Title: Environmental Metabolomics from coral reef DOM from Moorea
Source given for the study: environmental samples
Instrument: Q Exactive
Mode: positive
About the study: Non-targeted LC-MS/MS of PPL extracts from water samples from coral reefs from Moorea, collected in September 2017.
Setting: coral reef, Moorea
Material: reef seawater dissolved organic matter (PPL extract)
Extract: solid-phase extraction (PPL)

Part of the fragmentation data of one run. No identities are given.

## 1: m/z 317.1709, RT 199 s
83.086 251
100.039 753
100.112 198
102.091 142
182.118 999
199.144 234
200.128 179
281.150 558
299.106 168
299.160 680

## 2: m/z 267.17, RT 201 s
87.044 32
89.060 208
117.055 999
121.086 21
133.086 122
161.081 32
203.155 21
231.149 107
249.160 60
267.170 239

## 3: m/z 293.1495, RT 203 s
203.119 72
229.136 50
233.130 64
247.146 58
249.124 68
258.112 67
261.124 74
275.139 565
276.123 86
293.150 999

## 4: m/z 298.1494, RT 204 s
87.044 55
89.060 89
103.039 162
103.075 187
117.055 999
161.081 55
223.118 80
235.118 41
263.149 41
281.124 41

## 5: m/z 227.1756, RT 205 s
83.086 44
100.112 999
163.076 20
167.070 21
181.086 25
209.165 290
227.175 433

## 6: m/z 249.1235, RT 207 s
175.087 35
188.107 150
189.103 189
190.110 169
203.118 685
205.134 84
214.087 65
231.028 29
231.113 148
249.124 999

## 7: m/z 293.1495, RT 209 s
231.150 47
233.131 26
243.113 28
247.145 97
248.128 35
249.160 50
257.129 58
261.123 197
275.139 393
293.150 999

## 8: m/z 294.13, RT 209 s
138.128 31
202.123 31
216.102 42
230.118 217
248.127 124
258.112 59
262.104 47
276.122 999
276.195 42
294.133 656

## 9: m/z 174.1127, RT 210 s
100.076 39
101.060 26
114.091 245
128.071 82
128.107 158
129.055 21
142.086 291
156.102 999
174.113 40

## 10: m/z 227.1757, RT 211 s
83.086 49
100.112 999
121.065 23
123.081 31
135.081 21
163.076 24
167.070 27
181.086 24
209.165 281
227.176 409

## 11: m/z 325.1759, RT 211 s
124.076 100
179.118 443
215.118 61
263.176 353
281.148 75
289.154 188
293.113 68
307.127 132
307.165 171
325.176 999

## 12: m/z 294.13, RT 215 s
87.044 46
155.107 114
216.102 29
230.118 182
241.144 66
244.096 29
248.128 111
258.113 38
276.123 999
294.133 826

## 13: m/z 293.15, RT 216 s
138.091 45
190.086 38
202.123 35
243.113 55
247.144 43
248.128 92
261.124 78
275.139 239
276.123 43
293.150 999

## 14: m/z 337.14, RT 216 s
256.097 228
273.121 281
291.130 177
301.117 354
305.113 308
305.150 169
319.128 648
319.165 289
320.113 238
337.138 999

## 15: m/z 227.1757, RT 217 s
83.086 44
93.070 23
100.112 999
121.065 36
135.081 32
163.076 23
167.070 42
181.087 34
209.165 303
227.176 466

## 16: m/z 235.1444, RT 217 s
83.049 67
99.044 62
101.060 188
111.044 289
129.055 193
139.039 94
143.070 132
203.118 999
217.134 202
235.145 731

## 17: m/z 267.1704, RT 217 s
89.061 225
101.060 135
111.044 250
129.055 212
139.039 123
143.071 213
203.155 91
231.150 417
249.160 245
267.171 999

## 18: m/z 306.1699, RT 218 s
96.081 97
205.086 23
228.139 62
256.134 90
260.165 44
262.180 43
274.145 160
288.124 23
288.159 146
306.170 999

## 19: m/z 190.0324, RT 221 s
109.011 194
130.065 35
135.027 103
135.998 63
137.006 999
162.001 43
162.037 322
163.021 46
172.022 95
190.032 394

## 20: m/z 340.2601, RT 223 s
96.081 208
113.107 104
114.092 219
209.165 504
226.192 60
227.176 229
228.160 21
322.249 999
340.260 876

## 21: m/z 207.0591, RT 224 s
109.011 23
135.026 23
137.006 304
162.037 146
172.022 25
190.032 999

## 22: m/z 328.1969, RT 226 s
87.044 26
89.060 262
103.039 27
117.055 999
133.086 159
161.081 80
177.112 57
311.170 148

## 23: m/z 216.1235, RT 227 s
110.060 392
125.060 456
142.087 585
156.102 716
170.118 626
172.133 342
181.086 362
184.097 306
198.113 326
216.122 999

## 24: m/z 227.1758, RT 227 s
83.086 42
100.112 999
121.065 38
135.081 33
149.060 59
163.076 37
167.071 44
181.086 78
209.165 316
227.176 510

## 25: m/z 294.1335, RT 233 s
160.076 48
174.091 62
189.078 54
202.086 103
230.082 55
234.113 85
248.128 47
262.107 999
276.123 161
294.134 523

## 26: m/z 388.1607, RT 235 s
261.114 329
289.108 495
293.103 324
307.119 681
317.103 330
325.130 496
335.114 676
335.151 369
353.125 999
371.131 357

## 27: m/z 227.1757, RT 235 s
83.086 70
100.112 999
141.115 129
167.071 62
182.154 83
199.087 53
199.181 78
209.165 276
213.178 139
227.176 366

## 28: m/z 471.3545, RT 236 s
100.112 301
182.154 49
209.165 154
210.149 214
227.176 49
228.160 51
245.186 42
337.212 29
453.344 98
471.354 999

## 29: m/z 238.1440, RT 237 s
87.044 87
89.060 38
136.076 19
150.091 365
164.107 32
191.094 22
206.118 679
220.097 23
220.133 23
238.144 999

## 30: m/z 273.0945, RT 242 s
109.065 59
125.060 41
135.081 44
138.091 42
177.091 48
181.086 42
191.107 42
195.102 56
237.111 43
273.095 999

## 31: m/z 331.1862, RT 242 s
83.086 194
100.039 631
100.112 120
115.039 192
182.118 999
199.144 182
200.128 129
281.150 596
299.160 349
313.176 320

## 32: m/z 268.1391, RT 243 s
89.060 136
101.060 999
113.060 85
117.055 282
133.086 149
219.123 190
251.150 33

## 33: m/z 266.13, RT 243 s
195.092 309
202.085 11
220.097 29
220.132 11
230.081 12
234.113 15
248.091 83
248.128 32
248.201 18
266.128 999

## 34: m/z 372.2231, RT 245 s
87.044 29
89.060 301
103.039 21
117.055 999
133.086 221
161.081 106
177.112 59
355.197 101

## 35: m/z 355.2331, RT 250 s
89.060 999
157.101 507
189.091 537
203.107 673
231.102 667
245.117 628
273.113 811
291.123 918
319.118 758
337.131 838

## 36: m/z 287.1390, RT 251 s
183.104 93
198.091 98
198.128 391
224.107 301
226.123 174
242.118 201
243.149 176
252.102 251
270.113 999
287.139 529

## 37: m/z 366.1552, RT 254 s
242.081 104
274.108 440
284.091 53
288.123 235
302.102 159
316.118 610
334.129 782
348.146 118
349.137 197
366.154 999

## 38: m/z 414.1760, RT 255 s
287.128 341
315.123 529
319.118 316
333.133 693
343.118 329
351.144 374
361.128 756
379.100 295
379.139 999
397.151 524

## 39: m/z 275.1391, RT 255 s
122.060 424
159.117 160
161.096 195
187.112 135
188.107 233
202.123 133
204.139 354
230.118 703
232.133 190
275.139 999

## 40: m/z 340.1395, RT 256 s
166.123 999
248.092 517
266.102 673
276.125 414
305.139 526
308.113 660
322.130 726
322.167 462
323.151 489
340.141 629

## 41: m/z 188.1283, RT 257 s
83.086 135
107.086 25
111.044 34
111.080 115
125.096 136
128.107 999
153.091 64
156.102 936
171.102 46
188.128 45

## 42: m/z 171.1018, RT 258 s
83.049 34
83.086 915
89.071 105
93.070 303
107.086 403
111.044 45
111.081 999
125.096 867
153.091 184
171.100 61

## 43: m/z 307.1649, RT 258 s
87.044 138
101.060 75
173.096 48
257.129 61
261.163 39
275.139 196
289.114 59
289.154 485
290.137 42
307.165 999

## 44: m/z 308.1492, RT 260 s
188.107 23
202.123 34
230.118 292
258.112 61
262.144 115
276.123 131
290.139 999
308.149 671

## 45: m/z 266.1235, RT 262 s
111.008 23
115.075 25
129.018 999
139.003 20
147.029 66
157.013 38
185.081 701
203.091 202

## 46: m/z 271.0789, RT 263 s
147.081 107
165.091 111
175.076 89
179.106 91
193.087 153
207.101 123
235.097 96
235.133 90
253.107 95
271.079 999

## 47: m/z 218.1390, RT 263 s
95.086 100
97.065 258
113.096 122
115.075 107
143.070 83
151.076 85
155.107 999
169.086 115
183.102 38
201.112 172

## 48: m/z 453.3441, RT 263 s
96.081 110
113.107 68
114.091 306
209.165 363
226.192 105
228.160 92
322.249 355
340.260 54
435.334 698
453.344 999

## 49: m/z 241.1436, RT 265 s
85.029 176
101.023 835
107.086 119
109.065 115
121.065 104
121.101 126
123.117 339
165.091 197
223.133 999
241.144 430

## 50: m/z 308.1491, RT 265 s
122.060 51
202.122 43
230.118 291
248.128 39
258.111 55
262.144 110
276.123 213
290.139 999
291.134 37
308.149 986

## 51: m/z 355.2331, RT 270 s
81.070 752
89.060 704
99.080 745
143.107 999
231.101 860
273.113 774
291.123 850
295.126 878
319.118 811
337.129 947

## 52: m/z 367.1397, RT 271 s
215.107 481
243.101 523
257.118 673
285.112 532
303.123 849
321.134 526
331.119 564
335.123 607
349.128 825
367.141 999

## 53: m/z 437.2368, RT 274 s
163.076 135
327.159 161
355.120 143
355.156 163
373.125 191
401.162 136
419.137 217
419.188 162
419.232 149
437.239 999

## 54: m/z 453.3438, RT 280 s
100.112 311
139.087 38
182.154 97
209.165 300
210.149 260
226.192 114
326.280 57
336.228 99
435.334 356
453.344 999

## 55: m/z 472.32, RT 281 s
100.112 103
101.115 51
209.165 74
210.149 47
210.169 70
211.152 62
246.149 187
338.235 48
437.339 256
455.350 999

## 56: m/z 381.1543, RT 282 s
215.106 346
257.118 441
271.133 376
299.128 409
317.140 559
335.151 386
345.134 408
349.139 667
363.145 816
381.159 999

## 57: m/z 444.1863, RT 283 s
89.060 130
99.044 999
103.039 94
117.055 507
127.076 67
133.086 130
161.081 68
363.145 86
391.137 81
409.150 127

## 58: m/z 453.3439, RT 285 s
100.112 301
139.087 38
182.154 95
209.165 311
210.149 262
226.192 111
326.280 52
336.228 103
435.333 341
453.344 999

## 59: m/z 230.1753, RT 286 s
84.081 24
112.112 281
130.123 334
174.113 999
230.175 356

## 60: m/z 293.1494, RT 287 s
84.044 225
105.070 799
122.096 687
130.050 651
187.123 144
188.107 999
205.134 275
233.128 298
234.112 175
247.144 129

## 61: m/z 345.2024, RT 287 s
83.086 155
100.039 499
100.112 127
115.039 278
182.118 999
199.144 89
214.144 132
281.150 603
313.081 74
313.176 680

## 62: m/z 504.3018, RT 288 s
87.044 93
89.060 566
117.055 999
131.071 27
133.086 444
161.081 116
177.112 137
433.151 26
447.346 34
487.269 35

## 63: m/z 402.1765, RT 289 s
87.044 324
101.060 326
289.107 403
303.122 461
307.118 389
321.133 613
339.144 485
349.128 599
367.139 999
385.149 327

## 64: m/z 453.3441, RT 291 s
100.112 326
139.087 43
182.154 100
209.165 312
210.149 280
226.192 109
326.280 56
336.228 107
435.334 343
453.344 999

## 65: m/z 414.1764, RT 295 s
287.128 331
315.122 352
319.118 382
333.134 710
351.144 495
361.128 624
361.166 429
379.139 999
379.177 368
397.148 533

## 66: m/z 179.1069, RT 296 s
91.054 78
93.070 91
105.070 134
107.086 225
119.086 107
121.065 58
133.101 501
137.116 70
161.096 232
179.107 999

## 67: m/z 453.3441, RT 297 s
100.112 285
139.087 34
182.154 84
209.165 288
210.149 255
226.192 105
326.280 52
336.228 97
435.334 362
453.344 999

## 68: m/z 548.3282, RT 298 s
87.044 68
89.060 491
117.055 999
133.086 372
161.081 111
177.112 92
531.293 23

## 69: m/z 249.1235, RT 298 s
83.086 21
161.096 21
162.091 23
190.087 671
204.102 999
232.097 182
249.123 125

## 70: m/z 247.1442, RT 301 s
85.065 105
145.101 108
147.055 467
159.117 122
174.091 117
187.111 121
202.123 999
215.119 135
230.118 381
247.144 891

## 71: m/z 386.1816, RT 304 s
87.044 377
89.060 999
103.039 796
133.086 687
287.129 252
305.139 442
323.151 268
333.134 452
351.146 750
369.156 370

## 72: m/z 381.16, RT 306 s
173.096 399
257.117 460
271.133 391
299.128 397
317.139 484
335.150 396
345.134 639
349.138 486
363.146 668
381.156 999

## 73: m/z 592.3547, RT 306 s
87.044 68
89.060 437
117.055 999
133.086 279
161.081 114
177.112 81

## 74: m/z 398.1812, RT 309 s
127.075 407
145.050 356
173.081 363
271.133 275
299.128 335
317.138 579
335.149 430
345.133 539
363.144 999
381.155 693

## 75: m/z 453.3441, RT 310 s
87.044 41
100.112 280
182.154 88
209.165 304
210.149 233
226.192 100
326.280 53
336.228 96
435.334 330
453.344 999

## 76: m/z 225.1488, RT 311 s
85.029 999
99.044 290
107.086 176
123.081 124
123.117 612
151.075 117
167.107 170
183.138 126
207.138 919
225.148 284

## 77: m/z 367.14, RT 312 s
154.087 999
215.107 569
229.122 593
285.149 591
303.124 793
303.160 590
331.154 707
349.129 635
349.167 746
367.137 991

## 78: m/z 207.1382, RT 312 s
85.029 999
105.070 273
119.086 402
123.117 390
133.101 259
147.081 411
149.096 351
161.096 351
189.128 844
207.139 613

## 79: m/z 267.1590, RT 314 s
119.086 200
121.101 158
149.096 180
167.107 164
191.107 204
203.143 150
209.117 999
231.138 225
249.149 369
267.159 490

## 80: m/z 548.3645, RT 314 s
81.070 132
87.044 168
89.060 999
99.081 344
133.086 758
143.107 170
177.112 216
187.133 124
283.175 59
531.338 252

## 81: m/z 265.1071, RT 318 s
143.049 21
149.024 999
161.060 48
189.055 48
207.065 284
265.107 216

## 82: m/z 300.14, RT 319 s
149.024 999
207.065 172
219.102 33
247.097 22
265.107 358
283.118 30

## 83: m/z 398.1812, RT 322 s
271.133 298
299.128 276
303.122 296
317.138 564
335.149 450
345.133 504
345.171 335
363.144 999
363.182 383
381.154 678

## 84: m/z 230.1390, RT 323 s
99.044 42
110.060 65
110.097 109
129.055 894
142.086 52
142.123 59
157.050 69
170.118 980
198.113 723
230.139 999

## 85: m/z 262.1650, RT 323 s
110.060 26
110.097 42
129.055 460
142.087 26
142.123 24
157.050 44
170.118 487
198.113 419
230.139 999

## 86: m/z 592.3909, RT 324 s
81.070 135
87.044 184
89.060 999
99.081 253
133.086 746
143.107 188
177.112 178
187.133 122
231.159 59
575.365 92

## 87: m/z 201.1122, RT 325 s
81.070 66
95.086 252
105.070 39
107.086 39
123.080 620
133.065 49
141.091 85
151.075 999
155.107 179
169.086 81

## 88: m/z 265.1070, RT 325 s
149.024 999
161.060 41
189.055 35
207.065 415
247.133 25
265.107 168

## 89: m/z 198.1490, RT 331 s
109.101 39
110.097 56
136.022 54
137.097 24
138.091 41
152.144 205
170.154 26
179.994 56
180.139 622
198.149 999

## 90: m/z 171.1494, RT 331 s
83.086 127
89.071 762
171.149 999

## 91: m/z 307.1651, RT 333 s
84.044 225
105.070 476
122.096 341
144.065 999
186.076 120
187.123 126
188.107 674
205.134 93
247.144 343
248.128 82

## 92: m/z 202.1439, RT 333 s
83.086 116
97.101 362
107.086 313
124.112 105
125.096 529
135.080 265
142.123 144
152.107 82
153.091 209
170.118 999

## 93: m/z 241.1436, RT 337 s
107.086 999
119.086 431
121.101 479
123.080 471
125.096 762
163.112 818
177.128 450
181.122 530
205.123 745
223.133 733

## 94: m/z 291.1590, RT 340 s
131.086 606
159.081 619
177.091 577
185.133 440
209.133 529
213.128 619
227.143 900
229.159 741
255.138 999
273.148 572

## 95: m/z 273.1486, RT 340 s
131.086 631
159.081 400
177.091 420
185.133 375
209.134 357
213.128 470
227.144 655
245.153 312
255.139 981
273.147 999

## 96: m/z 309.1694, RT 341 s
131.086 997
157.101 721
159.081 791
177.091 785
213.127 784
227.143 999
250.144 891
255.138 835
273.149 817
309.171 836

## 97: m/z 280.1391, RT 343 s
101.023 41
129.018 999
139.003 51
143.034 482
171.029 71
185.081 846
203.091 87
217.107 200
220.097 61
262.145 50

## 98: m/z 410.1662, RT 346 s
101.060 999
301.144 44
329.139 66
329.176 37
347.149 74
357.132 53
357.169 48
375.145 118
375.182 68
393.151 113

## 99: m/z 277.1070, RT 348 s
121.028 999
123.044 191
135.081 165
189.091 210
217.086 419
231.102 291
231.137 188
259.097 315
259.136 174
277.107 233

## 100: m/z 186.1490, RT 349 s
91.054 257
93.070 248
95.086 775
109.101 724
119.086 520
126.055 143
128.143 150
137.096 919
154.123 362
186.149 999
